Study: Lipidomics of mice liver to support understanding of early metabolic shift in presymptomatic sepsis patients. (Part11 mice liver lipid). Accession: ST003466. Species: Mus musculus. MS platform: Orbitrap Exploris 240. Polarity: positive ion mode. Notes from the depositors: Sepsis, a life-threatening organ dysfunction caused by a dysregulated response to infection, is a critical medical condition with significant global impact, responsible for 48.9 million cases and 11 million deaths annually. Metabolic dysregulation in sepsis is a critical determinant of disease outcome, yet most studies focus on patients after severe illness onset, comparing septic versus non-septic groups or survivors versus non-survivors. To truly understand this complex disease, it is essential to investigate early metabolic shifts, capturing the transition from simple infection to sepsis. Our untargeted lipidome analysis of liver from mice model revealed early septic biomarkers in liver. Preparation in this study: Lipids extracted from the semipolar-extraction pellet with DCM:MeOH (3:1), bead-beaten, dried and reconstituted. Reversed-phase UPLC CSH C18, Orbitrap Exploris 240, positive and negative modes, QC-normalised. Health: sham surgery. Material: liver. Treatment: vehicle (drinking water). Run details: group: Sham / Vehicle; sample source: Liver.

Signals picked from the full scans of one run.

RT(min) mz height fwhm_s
5.64 748.212 1.7e5 9
5.64 953.711 1.6e5 5
5.65 969.260 4.3e5 5
5.65 968.260 4.1e5 6
5.65 915.197 3.9e5 5
5.65 612.199 3.0e5 6
5.65 915.526 2.7e5 7
5.65 614.199 2.0e5 5
5.65 953.041 1.7e5 11
5.65 954.242 1.7e5 5
5.67 920.541 2.0e5 7
5.67 613.200 1.9e5 6
5.67 434.762 1.9e5 9
5.67 982.509 1.7e5 8
5.67 991.481 1.5e5 6
5.68 885.549 8.6e5 5
5.68 912.197 8.0e5 6
5.68 625.519 5.5e5 6
5.68 868.525 5.1e5 6
5.68 940.229 4.6e5 6
5.68 698.499 4.6e5 5
5.68 203.086 4.4e5 6
5.68 923.498 3.4e5 6
5.68 774.563 2.6e5 5
5.68 808.579 2.5e5 5
5.68 831.655 2.0e5 6
5.68 760.464 1.9e5 24
5.68 934.029 1.9e5 8
5.68 719.538 1.7e5 6
5.68 283.175 1.5e5 74
5.69 202.078 1.5e6 9
5.69 907.531 6.8e5 6
5.69 726.530 2.2e5 5
5.69 986.531 1.6e5 7
5.70 784.514 1.7e6 6
5.70 754.564 5.2e5 5
5.70 835.534 3.8e5 5
5.70 482.405 2.3e5 77
5.70 556.442 1.8e5 76
5.71 802.535 5.7e5 6
